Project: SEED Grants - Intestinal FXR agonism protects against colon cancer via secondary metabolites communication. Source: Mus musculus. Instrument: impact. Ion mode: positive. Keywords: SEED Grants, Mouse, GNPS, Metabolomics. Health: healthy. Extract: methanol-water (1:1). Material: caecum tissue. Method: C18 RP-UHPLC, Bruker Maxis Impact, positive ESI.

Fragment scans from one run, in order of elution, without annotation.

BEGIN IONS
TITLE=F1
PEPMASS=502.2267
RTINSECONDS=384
229.089 100
183.102 35
230.093 15
228.086 11
214.069 6
211.133 5
231.091 4
184.106 3
END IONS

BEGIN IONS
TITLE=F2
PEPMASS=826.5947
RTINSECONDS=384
826.594 100
808.583 15
452.310 12
809.586 6
406.308 5
453.312 3
120.080 3
487.378 3
197.117 3
486.318 2
211.137 2
810.592 2
441.237 1
498.281 1
166.091 1
400.281 1
343.167 1
462.295 1
END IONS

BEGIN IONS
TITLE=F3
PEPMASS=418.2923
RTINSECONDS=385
400.281 100
401.285 22
418.291 11
301.210 9
319.218 6
402.286 5
183.101 3
END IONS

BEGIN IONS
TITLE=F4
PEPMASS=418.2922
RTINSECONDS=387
400.282 100
401.283 33
418.290 12
301.212 11
140.066 7
223.153 5
110.072 5
138.132 4
173.130 4
189.054 4
402.291 4
145.098 3
205.157 3
183.100 3
END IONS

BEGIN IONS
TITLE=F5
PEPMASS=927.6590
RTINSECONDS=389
353.200 100
335.189 67
595.402 40
371.210 22
613.413 22
354.203 18
631.423 18
317.179 15
596.406 15
336.193 13
614.417 9
632.428 8
372.212 5
597.410 3
END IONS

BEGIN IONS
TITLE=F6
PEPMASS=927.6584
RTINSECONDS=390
353.199 100
335.189 79
595.402 42
613.413 20
354.203 19
631.424 18
317.178 18
596.406 17
371.210 15
336.192 14
614.414 7
632.428 6
597.406 4
318.182 3
END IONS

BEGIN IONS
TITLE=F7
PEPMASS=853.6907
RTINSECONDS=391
279.231 100
835.672 49
277.213 40
681.580 39
836.680 28
243.208 25
95.086 25
473.363 25
753.608 24
291.236 23
137.132 23
496.335 21
280.231 20
853.698 20
175.147 19
557.458 19
518.316 19
682.588 18
END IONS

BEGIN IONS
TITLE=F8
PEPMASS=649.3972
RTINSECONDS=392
335.149 100
351.161 84
333.149 57
337.145 23
352.167 19
331.135 15
334.153 14
336.155 13
237.038 9
353.180 8
189.002 7
285.127 7
225.042 6
338.149 6
350.164 6
203.025 6
332.150 6
215.024 5
END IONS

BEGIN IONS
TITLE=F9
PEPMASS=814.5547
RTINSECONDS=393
518.321 100
459.245 88
416.275 52
104.106 30
211.133 25
184.073 23
519.328 22
460.249 20
410.236 20
476.333 18
212.139 18
426.194 17
183.106 16
197.118 12
313.270 12
421.300 11
417.279 11
510.341 11
END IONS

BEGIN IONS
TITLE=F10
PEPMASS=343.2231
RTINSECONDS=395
120.080 100
192.102 79
232.130 62
133.085 60
298.248 59
95.087 55
105.070 49
326.246 48
91.051 44
165.126 43
145.099 42
119.086 40
159.113 35
174.097 35
162.089 35
146.065 34
255.158 33
105.047 32
END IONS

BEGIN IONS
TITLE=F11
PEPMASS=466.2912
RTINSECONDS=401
448.281 100
188.069 53
449.285 19
146.061 13
189.075 13
466.297 12
159.091 9
205.100 7
369.192 7
149.096 5
301.213 5
321.204 4
351.179 4
160.073 4
142.064 4
183.106 3
319.230 3
144.078 3
END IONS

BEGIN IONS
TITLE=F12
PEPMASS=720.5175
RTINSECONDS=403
166.085 100
120.080 43
277.214 33
261.219 17
364.281 17
166.052 16
167.088 15
426.298 12
278.221 9
428.281 9
151.111 7
380.294 6
243.208 4
427.302 4
121.082 4
177.163 3
163.148 3
END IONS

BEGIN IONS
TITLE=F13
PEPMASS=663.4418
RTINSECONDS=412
275.125 100
263.124 85
281.133 78
317.207 70
277.139 53
367.220 48
319.223 43
195.098 29
351.210 26
333.199 26
663.438 25
335.218 22
661.422 20
237.107 19
209.115 17
318.215 14
276.127 13
205.120 13
END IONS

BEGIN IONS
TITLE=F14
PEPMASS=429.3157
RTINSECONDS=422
120.080 100
429.315 80
166.086 46
120.064 39
410.304 28
105.069 25
149.092 22
143.083 19
115.037 16
223.148 16
171.112 15
131.083 15
209.129 15
157.100 15
317.208 14
181.099 14
411.309 14
168.078 14
END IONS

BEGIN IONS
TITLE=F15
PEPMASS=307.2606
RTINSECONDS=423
95.085 100
109.100 59
81.069 29
79.054 18
93.070 17
107.084 13
119.085 12
123.117 11
187.147 11
121.099 10
96.089 9
131.083 9
105.071 9
135.114 8
173.130 8
91.052 8
163.110 7
133.101 7
END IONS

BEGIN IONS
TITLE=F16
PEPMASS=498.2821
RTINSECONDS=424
211.132 100
197.116 51
498.282 32
212.135 16
210.126 10
198.120 7
196.110 6
END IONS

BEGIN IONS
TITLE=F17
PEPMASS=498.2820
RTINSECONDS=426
211.132 100
197.117 52
498.282 24
212.136 15
210.126 14
196.110 8
198.120 7
END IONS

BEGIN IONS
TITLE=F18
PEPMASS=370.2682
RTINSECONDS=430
370.263 100
175.151 91
229.191 67
197.138 66
107.049 62
175.078 62
145.102 58
270.182 58
248.132 57
354.279 57
201.167 56
95.087 55
120.078 53
158.011 51
134.077 48
191.982 46
313.094 45
366.225 45
END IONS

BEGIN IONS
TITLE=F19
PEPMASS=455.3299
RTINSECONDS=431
455.330 100
115.036 14
120.080 4
363.284 3
183.101 2
436.320 1
107.083 1
166.084 1
184.072 1
453.339 1
93.069 1
145.095 1
437.338 1
229.199 1
144.084 1
390.311 1
393.342 1
453.188 1
END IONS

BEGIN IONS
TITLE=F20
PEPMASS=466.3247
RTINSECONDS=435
294.312 100
312.323 24
295.316 20
136.074 17
165.052 14
392.290 6
182.080 5
466.322 5
448.316 4
313.326 4
155.008 4
123.043 3
119.047 3
END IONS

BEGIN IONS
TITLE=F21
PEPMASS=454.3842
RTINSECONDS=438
454.384 100
85.029 23
144.100 14
293.283 7
120.079 7
395.311 7
135.115 5
126.089 4
275.271 4
339.243 4
392.311 4
189.118 4
255.155 4
86.031 3
311.216 3
121.099 3
166.084 3
297.207 3
END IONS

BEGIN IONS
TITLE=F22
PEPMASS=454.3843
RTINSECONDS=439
454.383 100
85.027 28
144.100 17
120.080 10
183.099 8
395.311 7
107.083 6
149.128 5
269.169 5
135.116 5
97.101 5
226.248 5
163.147 4
166.080 4
283.184 4
242.219 4
125.058 4
311.223 3
END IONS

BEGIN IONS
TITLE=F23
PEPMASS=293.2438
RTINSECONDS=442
95.084 100
109.100 61
93.069 41
107.085 38
131.084 36
145.099 31
81.069 30
121.100 25
133.100 24
119.083 23
159.114 23
135.114 21
105.068 18
79.054 17
173.130 17
91.053 14
147.117 12
149.130 12
END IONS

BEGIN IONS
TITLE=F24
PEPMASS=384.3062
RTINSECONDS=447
133.029 100
120.064 95
102.054 54
150.056 45
338.266 27
104.053 26
121.099 20
292.261 18
121.066 10
264.230 9
265.248 9
109.099 8
93.071 8
366.292 7
135.116 7
122.103 6
134.031 6
339.268 6
END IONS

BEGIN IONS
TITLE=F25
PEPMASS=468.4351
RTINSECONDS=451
368.346 100
311.291 88
468.436 59
369.350 22
102.089 13
136.076 11
312.291 10
329.320 10
294.308 9
165.051 9
328.316 8
183.112 8
119.079 8
312.319 7
147.126 6
185.129 5
133.095 5
184.166 5
END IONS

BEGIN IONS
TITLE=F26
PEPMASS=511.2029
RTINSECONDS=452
511.203 100
341.300 17
184.071 4
391.146 3
155.011 3
369.329 1
240.092 1
508.366 1
173.020 1
392.147 1
104.106 1
342.307 1
105.067 1
149.095 1
509.314 1
231.166 1
491.366 1
287.194 1
END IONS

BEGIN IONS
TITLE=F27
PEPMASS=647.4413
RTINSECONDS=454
195.096 100
475.333 26
351.211 21
261.143 12
196.099 9
247.127 8
175.106 7
317.204 7
647.440 6
476.339 6
319.217 5
318.211 5
352.214 4
353.226 3
281.132 3
END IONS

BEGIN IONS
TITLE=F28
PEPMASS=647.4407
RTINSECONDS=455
247.127 100
195.096 67
351.209 21
261.143 20
475.334 18
248.130 15
317.203 10
547.355 10
319.220 8
251.119 8
647.438 7
196.099 6
476.336 6
234.119 5
352.215 5
219.132 5
645.425 5
281.131 5
END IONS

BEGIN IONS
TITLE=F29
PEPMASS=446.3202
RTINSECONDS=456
136.073 100
165.052 69
182.078 31
123.042 19
147.042 13
119.047 13
137.077 9
166.055 5
91.053 5
END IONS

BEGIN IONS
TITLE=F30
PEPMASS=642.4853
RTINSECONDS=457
279.228 100
95.084 18
280.231 18
109.099 15
123.115 14
277.211 14
173.127 13
137.130 12
195.134 12
209.151 11
135.114 11
149.130 10
151.146 9
261.217 9
223.165 8
147.114 8
191.139 8
133.099 8
END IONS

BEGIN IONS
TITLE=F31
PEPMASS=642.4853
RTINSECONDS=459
279.228 100
280.230 20
95.084 19
195.134 16
277.212 15
173.129 14
109.100 13
137.130 12
149.130 12
209.151 11
135.114 11
223.166 10
261.218 10
123.115 9
121.100 8
177.125 8
191.139 8
163.145 7
END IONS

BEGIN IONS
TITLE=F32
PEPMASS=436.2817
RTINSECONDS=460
150.057 100
133.029 92
104.051 58
119.084 50
171.113 46
133.100 43
175.147 42
135.113 39
203.179 38
91.052 37
121.100 36
159.113 34
131.082 34
105.069 31
269.221 29
388.280 28
93.069 27
107.084 24
END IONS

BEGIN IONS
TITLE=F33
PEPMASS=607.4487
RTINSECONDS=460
277.212 100
295.222 39
278.216 27
151.109 19
161.130 18
189.111 17
293.208 16
147.114 16
177.125 16
291.228 15
125.093 14
149.131 14
571.424 13
121.101 13
259.202 13
179.140 12
165.126 12
133.099 11
END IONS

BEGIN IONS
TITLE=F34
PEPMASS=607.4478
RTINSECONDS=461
277.212 100
295.223 33
151.109 32
278.217 22
293.209 19
133.097 18
317.245 16
149.130 15
165.125 15
161.129 15
189.109 15
95.084 14
259.199 14
125.094 13
159.113 13
147.113 13
175.145 13
119.084 13
END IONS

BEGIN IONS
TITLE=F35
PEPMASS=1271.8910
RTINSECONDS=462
247.126 100
547.352 64
647.440 38
251.122 32
279.227 24
351.209 22
319.219 20
318.211 18
548.356 17
491.327 14
648.444 14
248.130 13
475.333 12
234.119 12
280.231 12
195.096 12
461.318 11
317.203 11
END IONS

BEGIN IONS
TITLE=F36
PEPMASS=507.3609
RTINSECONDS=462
277.212 100
295.221 55
147.113 48
471.342 35
149.130 35
131.082 33
133.099 31
161.129 31
135.114 31
95.083 29
179.141 25
177.123 25
109.102 24
151.109 23
137.093 23
123.115 23
105.069 22
119.084 21
END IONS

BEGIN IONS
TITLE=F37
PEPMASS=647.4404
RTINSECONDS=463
247.127 100
251.122 23
647.440 17
547.353 16
209.111 16
248.130 15
281.132 13
351.209 12
195.096 10
317.204 9
175.107 9
353.225 7
234.119 7
335.213 6
318.209 6
548.356 6
319.220 5
461.318 5
END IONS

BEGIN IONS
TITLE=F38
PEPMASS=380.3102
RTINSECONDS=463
118.084 100
95.084 25
263.234 13
109.100 11
147.114 11
161.129 9
133.099 9
119.085 8
91.053 8
123.115 8
175.144 7
245.222 7
107.083 7
121.099 7
135.114 7
81.068 6
93.067 5
334.305 5
END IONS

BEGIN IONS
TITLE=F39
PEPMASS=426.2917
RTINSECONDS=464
426.292 100
424.275 21
120.079 8
327.225 6
147.115 3
282.049 3
185.126 3
188.068 3
185.006 2
149.130 2
201.041 2
283.049 2
174.987 2
249.089 2
177.124 2
324.317 2
187.144 2
116.995 2
END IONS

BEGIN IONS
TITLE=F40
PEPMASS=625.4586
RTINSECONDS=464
622.021 100
277.212 70
623.024 44
295.223 20
195.134 20
539.999 16
173.115 14
149.130 12
189.110 11
151.109 11
278.215 10
125.094 9
259.201 9
179.139 8
161.130 8
109.099 8
177.124 8
159.114 7
END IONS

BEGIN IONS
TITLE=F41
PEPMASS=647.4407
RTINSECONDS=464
247.127 100
281.132 29
647.440 13
248.130 13
195.096 10
209.112 9
251.121 8
351.209 8
317.204 7
547.353 7
353.225 6
219.132 6
335.214 5
318.210 4
282.135 4
175.106 4
319.219 4
234.119 3
END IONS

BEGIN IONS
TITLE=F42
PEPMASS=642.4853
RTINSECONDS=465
279.228 100
277.213 21
280.232 16
95.084 16
209.151 14
109.099 13
173.129 13
195.136 13
137.130 13
123.114 11
223.166 9
295.222 9
261.217 9
161.130 9
133.099 9
139.110 8
135.115 8
121.100 7
END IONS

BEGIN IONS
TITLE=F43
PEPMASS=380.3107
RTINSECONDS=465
118.084 100
95.084 25
109.099 23
137.094 10
149.129 9
175.151 8
133.098 8
263.233 8
151.145 7
125.095 7
123.114 7
100.074 7
81.072 6
148.124 6
96.088 6
119.156 6
147.113 6
217.853 5
END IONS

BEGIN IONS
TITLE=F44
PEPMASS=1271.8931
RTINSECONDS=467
247.127 100
281.132 67
647.440 63
547.352 28
648.445 20
251.121 16
351.209 16
318.211 16
353.224 13
319.219 13
461.317 11
248.130 11
282.136 10
317.204 9
334.207 8
279.228 8
491.327 8
195.097 7
END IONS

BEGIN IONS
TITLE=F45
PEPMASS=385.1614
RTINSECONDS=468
140.982 100
189.005 80
166.997 77
209.007 62
190.998 56
153.990 56
177.017 51
154.996 50
158.992 45
142.996 42
168.979 40
223.020 39
142.977 35
192.991 32
218.995 31
217.014 30
170.988 29
174.991 28
END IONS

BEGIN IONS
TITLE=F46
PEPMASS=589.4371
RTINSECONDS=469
277.212 100
278.213 23
151.109 21
589.430 19
295.219 17
259.201 15
147.115 13
165.125 13
109.097 13
231.204 12
149.128 11
119.083 11
571.443 11
161.127 10
189.118 10
159.115 10
399.321 10
163.143 9
END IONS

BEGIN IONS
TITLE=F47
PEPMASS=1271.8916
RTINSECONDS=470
281.131 100
647.438 61
247.126 43
648.442 24
351.208 18
279.226 17
353.225 14
282.135 13
547.354 13
195.096 12
318.209 10
317.203 10
251.122 8
280.230 7
649.448 6
334.205 6
319.218 6
548.356 6
END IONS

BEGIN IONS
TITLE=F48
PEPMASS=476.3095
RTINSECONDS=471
120.079 100
166.084 27
131.083 13
145.099 12
121.083 11
157.099 9
143.083 8
119.083 8
159.113 7
129.067 7
171.115 7
185.127 6
105.069 6
133.100 6
103.053 6
183.113 5
169.098 5
173.130 5
END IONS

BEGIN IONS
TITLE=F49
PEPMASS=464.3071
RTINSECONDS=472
464.307 100
351.227 13
154.079 5
95.084 4
175.144 4
352.232 3
211.133 3
121.101 3
277.213 3
151.074 3
109.065 2
299.055 2
350.238 2
259.200 2
189.124 2
350.306 2
187.146 2
240.048 2
END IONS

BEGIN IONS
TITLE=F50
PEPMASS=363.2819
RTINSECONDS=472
140.982 100
130.998 61
209.007 55
201.001 51
189.001 51
153.989 45
142.979 44
158.995 43
185.005 43
174.988 36
166.996 35
170.991 34
223.022 34
191.000 33
164.993 31
149.009 31
154.996 28
157.015 28
END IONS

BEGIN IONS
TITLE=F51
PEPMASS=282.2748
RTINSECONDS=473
240.264 100
121.098 77
107.084 72
93.070 67
135.115 57
95.084 52
97.062 49
100.074 46
111.079 44
282.274 44
125.096 42
109.099 41
97.101 36
111.115 35
114.089 34
149.131 30
241.269 29
247.237 28
END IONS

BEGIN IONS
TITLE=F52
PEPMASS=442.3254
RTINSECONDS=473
440.307 100
327.226 9
129.069 7
171.114 6
133.098 5
154.079 4
119.086 4
120.076 4
93.068 4
158.152 3
145.099 3
157.098 3
128.059 3
189.159 3
86.097 3
END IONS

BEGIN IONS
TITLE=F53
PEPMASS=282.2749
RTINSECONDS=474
121.100 100
107.084 99
95.084 80
109.099 74
135.115 64
91.054 59
133.098 56
119.083 54
97.100 52
111.115 50
105.068 48
161.129 47
111.077 47
97.065 45
93.069 44
147.116 42
240.264 42
282.274 41
END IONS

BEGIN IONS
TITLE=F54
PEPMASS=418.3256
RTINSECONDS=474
132.099 100
133.099 73
119.083 67
203.176 67
86.096 58
105.068 57
171.114 47
287.232 45
131.083 44
269.222 42
185.129 41
145.098 41
147.115 40
157.099 34
91.053 34
143.083 33
189.160 29
199.145 28
END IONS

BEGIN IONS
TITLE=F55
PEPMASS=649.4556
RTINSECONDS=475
221.111 100
281.132 75
195.096 43
351.209 25
251.121 24
234.119 17
647.440 16
247.127 13
319.218 12
222.115 11
282.135 10
235.126 9
353.224 7
249.142 7
321.234 7
335.214 6
352.212 6
196.099 5
END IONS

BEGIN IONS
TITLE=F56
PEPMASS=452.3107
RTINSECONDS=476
120.079 100
166.083 26
121.083 11
119.084 10
131.083 9
450.295 9
157.099 7
133.096 6
171.117 6
185.131 5
105.069 5
131.046 5
188.065 5
129.070 5
147.114 4
143.082 4
149.059 4
203.178 4
END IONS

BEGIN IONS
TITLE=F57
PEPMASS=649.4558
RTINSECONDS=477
195.096 100
221.111 95
281.132 76
251.121 50
351.208 46
234.119 23
209.111 22
319.219 20
247.126 17
207.096 17
222.115 12
235.126 12
321.234 11
282.135 11
196.099 10
647.441 10
353.224 9
649.454 8
END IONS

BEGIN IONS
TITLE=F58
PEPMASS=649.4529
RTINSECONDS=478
221.110 100
251.120 86
281.130 73
247.126 41
195.095 39
207.095 37
351.208 30
209.111 27
234.117 26
319.218 19
235.125 17
222.114 13
321.233 11
282.134 10
252.124 9
353.222 9
649.449 9
248.129 7
END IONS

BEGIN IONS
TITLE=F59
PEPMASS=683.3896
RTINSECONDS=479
351.140 100
369.150 97
189.001 93
203.018 83
387.160 78
269.065 76
265.052 70
185.010 67
174.987 59
389.160 43
353.138 40
199.025 38
201.038 35
268.052 34
371.152 33
405.169 32
241.067 31
229.033 31
END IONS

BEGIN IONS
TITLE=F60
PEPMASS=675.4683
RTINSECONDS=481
247.126 100
223.126 59
275.156 26
195.097 23
279.150 22
475.332 20
575.379 19
295.146 18
379.237 17
281.132 16
248.129 13
209.109 12
317.201 11
319.218 11
675.467 10
673.455 10
224.129 10
175.107 9
END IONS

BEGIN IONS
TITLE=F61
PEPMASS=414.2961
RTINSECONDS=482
133.029 100
150.055 80
104.051 64
366.295 62
320.289 18
367.298 13
120.078 10
121.098 9
102.054 9
151.059 8
93.069 7
95.085 7
134.033 6
292.256 5
321.290 5
135.113 4
109.099 4
135.024 4
END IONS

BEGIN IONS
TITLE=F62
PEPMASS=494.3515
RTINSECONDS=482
322.342 100
340.350 19
323.345 17
341.356 8
420.314 7
494.349 5
155.007 4
324.350 4
END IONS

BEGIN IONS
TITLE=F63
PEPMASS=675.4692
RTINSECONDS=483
247.126 100
275.156 95
195.095 56
575.386 45
281.128 26
345.230 24
673.457 21
319.216 21
379.244 20
503.361 20
279.151 18
267.110 18
248.130 17
209.110 16
675.477 16
251.119 14
351.206 14
307.146 14
END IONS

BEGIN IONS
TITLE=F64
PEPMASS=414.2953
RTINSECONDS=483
133.029 100
150.055 85
104.051 64
366.293 45
320.289 15
102.052 12
121.098 10
134.032 8
135.114 7
367.294 6
95.085 6
151.058 5
107.083 5
149.130 4
265.244 4
93.070 4
120.078 4
97.098 3
END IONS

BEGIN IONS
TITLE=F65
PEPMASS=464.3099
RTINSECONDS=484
150.055 100
133.029 99
104.051 46
131.082 37
105.067 25
217.188 22
315.257 20
416.308 19
145.102 19
203.177 16
102.052 15
91.052 15
119.082 14
147.115 14
185.127 11
95.084 10
316.262 10
107.083 10
END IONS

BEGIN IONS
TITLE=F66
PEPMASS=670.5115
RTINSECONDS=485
279.228 100
391.205 61
392.208 40
389.181 36
195.136 34
307.253 33
308.259 26
303.108 26
121.098 24
149.133 22
161.129 19
123.113 19
347.206 19
280.237 18
277.210 18
151.110 18
181.114 18
348.209 18
END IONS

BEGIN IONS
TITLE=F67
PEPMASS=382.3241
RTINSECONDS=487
118.084 100
95.083 17
135.114 16
149.129 15
121.098 14
109.099 11
107.081 8
119.089 7
336.322 6
247.238 5
163.154 5
265.245 5
93.069 5
167.140 4
137.128 3
123.115 3
END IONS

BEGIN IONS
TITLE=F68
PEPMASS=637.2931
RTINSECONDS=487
581.231 100
525.171 41
337.016 39
393.079 39
582.235 31
637.294 24
147.114 8
526.173 8
469.108 7
394.083 6
239.041 6
583.235 5
338.022 5
295.104 3
END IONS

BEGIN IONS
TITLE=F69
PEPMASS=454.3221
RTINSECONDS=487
120.078 100
166.083 28
454.321 14
121.080 11
103.054 6
183.099 5
163.146 4
149.058 4
117.067 3
END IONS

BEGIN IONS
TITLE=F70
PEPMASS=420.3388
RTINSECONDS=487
132.098 100
86.094 65
95.084 26
131.082 25
119.084 18
93.067 17
145.096 15
147.115 14
133.097 14
187.144 14
107.084 13
161.128 12
289.246 12
121.099 12
271.238 11
105.066 10
135.113 10
159.115 10
END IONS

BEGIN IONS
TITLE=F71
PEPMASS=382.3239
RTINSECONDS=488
118.084 100
121.098 16
107.084 14
135.114 13
109.099 11
95.081 10
93.070 10
97.100 8
119.086 5
247.235 5
163.145 4
81.070 4
265.251 4
336.319 4
91.052 4
165.159 3
83.086 3
139.108 3
END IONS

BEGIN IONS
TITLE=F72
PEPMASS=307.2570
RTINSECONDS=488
95.084 100
107.084 47
81.069 44
93.068 40
109.100 36
131.082 32
119.084 31
96.090 26
159.113 26
135.115 25
133.098 22
121.099 22
105.069 21
173.127 21
187.145 18
145.099 18
147.117 17
191.138 16
END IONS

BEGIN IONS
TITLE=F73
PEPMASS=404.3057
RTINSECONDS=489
404.305 100
120.076 30
203.020 24
140.983 16
191.001 16
189.002 15
361.187 15
174.985 13
214.021 12
131.000 11
230.034 11
249.040 11
150.957 11
246.103 9
267.087 9
119.083 9
110.104 9
252.073 9
END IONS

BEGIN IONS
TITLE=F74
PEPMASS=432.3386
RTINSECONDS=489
197.114 100
235.093 48
118.081 27
185.127 24
112.998 23
217.190 21
129.068 18
171.114 16
105.068 16
198.118 15
100.112 15
183.094 15
99.080 14
161.127 14
121.097 14
107.082 13
165.123 13
175.148 12
END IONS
